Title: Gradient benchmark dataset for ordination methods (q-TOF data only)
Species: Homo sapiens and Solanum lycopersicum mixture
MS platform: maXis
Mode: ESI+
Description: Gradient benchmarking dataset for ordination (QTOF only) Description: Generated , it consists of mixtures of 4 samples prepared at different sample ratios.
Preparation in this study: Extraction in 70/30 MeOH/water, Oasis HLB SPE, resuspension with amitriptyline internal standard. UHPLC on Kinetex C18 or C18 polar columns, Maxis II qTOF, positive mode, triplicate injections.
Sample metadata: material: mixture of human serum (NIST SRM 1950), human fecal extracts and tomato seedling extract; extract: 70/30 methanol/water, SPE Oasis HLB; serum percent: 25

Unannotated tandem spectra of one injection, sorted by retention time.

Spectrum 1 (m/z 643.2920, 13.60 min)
intense [>20%]	643.2881
moderate [5-20%]	107.0841,519.3973,539.2403
faint [<5%]	158.9155,184.8896,213.0721,223.0975,311.2746,342.7886,350.2585,351.1435,517.3643,541.2203,611.2626,640.5667,641.5710

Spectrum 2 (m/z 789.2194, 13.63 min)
intense [>20%]	184.0730,621.3060,622.3096
moderate [5-20%]	486.2730,561.2828,623.3152
faint [<5%]	148.0016,620.2782

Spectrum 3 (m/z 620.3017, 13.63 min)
intense [>20%]	540.0067,561.2859,562.2892
moderate [5-20%]	393.9707,455.9874,459.2193,460.2236,461.2324,475.9942,477.9893,533.2546,558.0172,563.2907,593.2771,594.2816
faint [<5%]	413.9769,415.9736,462.2373,473.2334,575.2658,589.2823,620.2988

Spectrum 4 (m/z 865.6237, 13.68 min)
intense [>20%]	865.6161
moderate [5-20%]	140.0709,256.0747,283.1402,284.8420,491.3280,493.6568

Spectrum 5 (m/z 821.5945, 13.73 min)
intense [>20%]	821.5931
moderate [5-20%]	137.0999,167.0574,184.0737,259.1343,367.2659,542.3998,796.8294
faint [<5%]	163.1481,365.1535,383.1992,509.2106

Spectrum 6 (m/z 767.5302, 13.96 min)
intense [>20%]	133.1014,219.1736,243.0825,275.2014,276.2048,313.2735,314.2811,349.2407,350.2389,491.2592,492.2702,519.2964,587.4710,588.4717
moderate [5-20%]	105.0690,135.0825,203.1454,220.1749,335.2567,653.4713,654.4690,765.4753

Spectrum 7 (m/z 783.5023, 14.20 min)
intense [>20%]	184.0743,783.5003
moderate [5-20%]	110.1089,121.1007,145.0979,184.0458,314.2222,321.2451,505.2756,506.2865,519.2984
faint [<5%]	98.0570,147.1138,262.2275,313.2850,336.2481,341.9304,354.2931,486.2677,689.3864,780.4528

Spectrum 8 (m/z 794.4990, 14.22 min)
intense [>20%]	736.5279,737.5350
moderate [5-20%]	119.0830,184.0609,248.9905,250.2556,262.2563,497.3119,516.4714,545.2501,736.3238,737.4704,738.5426
faint [<5%]	91.0329,159.1233,205.1884,233.1171,301.2520,390.2067,437.2185,465.2344,584.3587

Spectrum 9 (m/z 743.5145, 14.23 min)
intense [>20%]	250.2509,262.2533,414.2151
moderate [5-20%]	246.0678,263.2594,272.2597,280.2686,293.2150,354.1891,355.2072,356.1965,357.1934,387.1897,415.2145,426.2195,516.4723,517.4789,534.4891,608.4255,609.4297,629.4650,740.5441

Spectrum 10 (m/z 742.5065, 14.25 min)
intense [>20%]	262.2530,414.2165,739.5395
moderate [5-20%]	245.2226,250.2437,263.2568,264.2593,280.2632,354.1925,355.2059,356.1840,416.2096,424.2330,425.2422,426.2179,516.4864,534.4932,535.4947,627.4387,629.4629,738.5377,739.4631

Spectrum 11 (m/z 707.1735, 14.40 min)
intense [>20%]	707.1710
moderate [5-20%]	121.1026,184.0744,223.0582,224.0646,225.0627,233.2271,282.0580,287.0126,299.0615,300.0710,301.0556,302.0642,355.0679,356.0712,358.0659,359.0262,361.0262,431.0893,535.5354,595.4742,705.5691

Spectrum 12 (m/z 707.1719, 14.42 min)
intense [>20%]	707.1699
moderate [5-20%]	223.0642,225.0454,299.0625,301.0608,355.0708,356.0699,357.0676,359.0268,361.0253
faint [<5%]	167.0554,224.0683,226.0493,227.0397,281.0502,285.0129,286.0102,300.0675,358.0714,360.0321,432.0862,595.4725

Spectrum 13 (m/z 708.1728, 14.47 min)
intense [>20%]	708.1683
moderate [5-20%]	161.1414,223.0663,301.0579,357.0664,361.0256
faint [<5%]	224.0694,226.0444,288.0049,300.0631,302.0568,303.0683,356.0717,358.0664,359.0637,362.0260,363.0250,430.0842,534.5233,595.4700,596.4778,597.4866

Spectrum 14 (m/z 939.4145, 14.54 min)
intense [>20%]	771.5008,772.5049
moderate [5-20%]	491.2566,493.2665,773.5150
faint [<5%]	519.2743

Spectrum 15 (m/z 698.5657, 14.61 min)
intense [>20%]	262.2545
moderate [5-20%]	184.0743,250.2522,263.2599,280.2661,500.4821,518.4973,680.5466
faint [<5%]	256.2628,281.2694,317.2524

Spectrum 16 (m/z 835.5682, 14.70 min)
intense [>20%]	261.2194,335.2581
moderate [5-20%]	121.0989,136.1235,147.1189,149.1350,159.1179,163.1498,259.2084,333.2418,334.2471,336.2586,337.2744,595.4700,613.4887
faint [<5%]	119.0831,133.0991,135.1174,173.1339,175.1457,233.2242,614.4836

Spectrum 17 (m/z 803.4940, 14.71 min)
intense [>20%]	335.2585,497.3136,520.2892,521.3016,522.3063,799.5237,800.5285,801.5229
moderate [5-20%]	109.1003,184.0715,189.0055,201.0760,203.0227,261.2222,289.1492,335.1517,336.1486,336.2603,410.1993,498.3169,519.2883,571.2407

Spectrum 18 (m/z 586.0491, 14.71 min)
intense [>20%]	558.0168
moderate [5-20%]	351.9568,391.9832,393.9696,455.9887,475.9878,494.0061,559.0280
faint [<5%]	107.0863,109.0888,145.1003,168.0038,210.9133,270.9218,282.1403,287.9521,289.9375,299.2244,331.9485,413.9793,414.9567,558.9490

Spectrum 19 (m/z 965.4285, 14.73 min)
intense [>20%]	797.5198,798.5190
moderate [5-20%]	519.3004,520.3012,799.5229

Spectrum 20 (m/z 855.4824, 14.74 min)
intense [>20%]	519.2870,797.5174,798.5273
moderate [5-20%]	123.0360,313.2533,355.0609,685.5170,797.4174,799.5181
faint [<5%]	303.1907

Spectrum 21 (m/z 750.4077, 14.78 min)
intense [>20%]	313.2739,335.2554,709.3799,710.3799,711.3806
moderate [5-20%]	95.0883,147.1157,261.2258,317.2459,342.2820,505.3829,573.4877,617.4473,627.4719,693.3552,709.2857,712.3768
faint [<5%]	159.1162,344.2967,591.5007,628.4617,711.2521

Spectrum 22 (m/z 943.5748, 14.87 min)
intense [>20%]	939.5933,940.5965,941.5945
moderate [5-20%]	85.0278,97.0244,263.2178,283.1254,285.2092,311.2565,313.2741,314.2726,334.1429,335.2561,336.2619,337.2696,410.1958,464.3389,497.3152,661.3702,732.3377,809.4620,810.4695

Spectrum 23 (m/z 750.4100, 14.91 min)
intense [>20%]	709.3763,710.3839,711.3798
moderate [5-20%]	313.2705,335.2594,342.2746,627.4525,709.2809,712.3748
faint [<5%]	109.0993,175.1306,617.4476,653.3165,693.3455,713.3858

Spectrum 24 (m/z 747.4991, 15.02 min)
intense [>20%]	709.3817,747.5045
moderate [5-20%]	495.2920,617.4589,633.4435,710.3870
faint [<5%]	134.9853,197.1360,209.0780,248.2411,256.8278,441.2917,493.2755,621.4784,633.4958,693.3556,711.3837

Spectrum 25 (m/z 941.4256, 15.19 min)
intense [>20%]	773.5153,774.5234
moderate [5-20%]	367.2432,493.2832,747.5064,775.5203
faint [<5%]	190.1372,233.1268,233.1824,311.1490,383.0425,383.1703,398.1623,519.2936

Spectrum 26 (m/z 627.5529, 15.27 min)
intense [>20%]	542.0181,624.0343,625.0391
moderate [5-20%]	107.0782,121.1026,122.1075,147.1202,151.1499,157.1039,163.1462,175.1504,177.1718,179.0660,187.1530,190.8849,215.1789,217.1949,237.2230,415.9866,416.9785,598.5200,627.5471

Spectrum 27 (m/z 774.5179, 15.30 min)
intense [>20%]	491.2616,492.2645,523.3281,774.5218
moderate [5-20%]	137.0611,307.2239,337.2756,339.2939,495.2864,519.2892
faint [<5%]	95.0664,175.1310,185.0444,233.1913,273.1934,277.1840,398.3213,469.1975,469.2876,523.2784,524.3344,651.4853

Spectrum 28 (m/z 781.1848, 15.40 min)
intense [>20%]	355.0669,356.0711,357.0668,781.1859
moderate [5-20%]	184.0737,223.0663,224.0649,225.0499,267.0164,281.0490,286.0085,299.0705,300.0585,301.0630,340.2921,358.0695,359.0369,360.0271,361.0251,371.1034,372.1073,373.0963

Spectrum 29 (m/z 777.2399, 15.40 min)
intense [>20%]	223.0637,225.0449,285.0107,299.0632,355.0696,356.0714,357.0672,359.0277,371.1012,429.0846
moderate [5-20%]	167.0551,281.0543,287.0076,297.0816,300.0607,301.0558,341.0183,360.0298,361.0322,372.1057,373.0875,430.0919

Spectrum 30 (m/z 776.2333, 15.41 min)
intense [>20%]	223.0635,285.0089,299.0616,355.0697,356.0701,359.0276,371.1019,429.0882
moderate [5-20%]	167.0538,225.0420,281.0515,297.0844,300.0612,301.0609,341.0186,357.0678,360.0303,361.0283,372.0997,373.0881,430.0869,445.1217

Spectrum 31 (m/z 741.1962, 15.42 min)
intense [>20%]	167.0550,225.0440,239.0944,281.0499,299.0622,300.0614,359.0281,360.0290,415.0348
moderate [5-20%]	149.0448,221.0843,240.0953,262.2563,285.0117,301.0611,341.0177,344.9781,355.0698,356.0730,361.0267,416.0400,429.0907

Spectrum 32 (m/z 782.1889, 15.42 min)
intense [>20%]	357.0712,782.1862
moderate [5-20%]	223.0660,225.0461,285.0113,287.0058,299.0653,300.0641,301.0642,302.0610,355.0716,356.0667,358.0704,359.0406,359.0612,361.0226,362.0242,374.0910,430.0836
faint [<5%]	360.0353,373.1005,431.0902

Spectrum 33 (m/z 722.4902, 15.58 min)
intense [>20%]	439.2037,495.2665,496.2736,551.3297,552.3311,607.3917,608.3992,663.4581,685.4340
moderate [5-20%]	148.9997,149.0985,184.0740,275.2003,317.2527,440.2185,553.3506,591.4393,595.4763,612.4937,664.4615
faint [<5%]	255.1857,307.2024

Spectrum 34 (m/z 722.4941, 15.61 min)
intense [>20%]	439.2030,495.2658,496.2685,551.3268,552.3314,607.3904,608.3934,663.4503,685.4363
moderate [5-20%]	440.2077,553.3403,609.3954,664.4560,665.4639
faint [<5%]	497.2740,507.4001,609.4538

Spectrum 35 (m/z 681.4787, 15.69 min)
intense [>20%]	439.2072,495.2665,496.2672,551.3245,552.3368,607.3915,608.3930,663.4511
moderate [5-20%]	123.0788,159.1159,169.0383,259.2045,311.2608,363.1796,440.2025,495.1669,497.2570,551.2483,553.3303,569.4656,608.3096,664.4536

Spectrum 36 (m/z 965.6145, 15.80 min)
intense [>20%]	965.6199
moderate [5-20%]	681.3363,681.3854,682.3509,687.3782
faint [<5%]	110.1001,219.1305,263.2315,311.1417

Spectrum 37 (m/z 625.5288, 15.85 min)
intense [>20%]	622.0284,623.0319
moderate [5-20%]	393.9716,475.9941,477.9904,540.0073,541.0093,558.0163
faint [<5%]	413.9771,415.9727,455.9888,559.0213

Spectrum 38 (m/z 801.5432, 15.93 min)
intense [>20%]	801.5464
moderate [5-20%]	521.3096,522.3193
faint [<5%]	127.0376,211.0923,264.2520,267.1339,299.0623,397.1847,500.3344,523.3221,632.4933,639.5367,688.5239

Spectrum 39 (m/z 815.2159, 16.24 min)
intense [>20%]	167.0551,225.0406,239.0930,281.0516,285.0073,299.0612,300.0643,301.0609,355.0720,356.0680,357.0677,359.0260,415.0339
moderate [5-20%]	149.0440,221.0809,240.0945,283.0288,286.0144,358.0692,416.0441,418.9922,419.9916

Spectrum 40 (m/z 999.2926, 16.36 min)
intense [>20%]	223.0681,285.0153,299.0628,355.0693,356.0687,357.0667,359.0305,371.1008,372.1026,429.0841,430.0895
moderate [5-20%]	149.0465,225.0439,281.0533,298.0831,300.0665,360.0298,373.0960,431.0819,445.1222,446.1280,503.1050

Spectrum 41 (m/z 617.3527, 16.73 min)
intense [>20%]	219.1729,220.1851,351.1241,393.9662,475.9968,477.9936,540.0024,558.0273,615.5891
moderate [5-20%]	137.0975,163.1141,182.0938,209.0837,259.1676,291.9372,311.0820,331.9575,349.1427,413.9754,415.9816,455.9857,457.9888
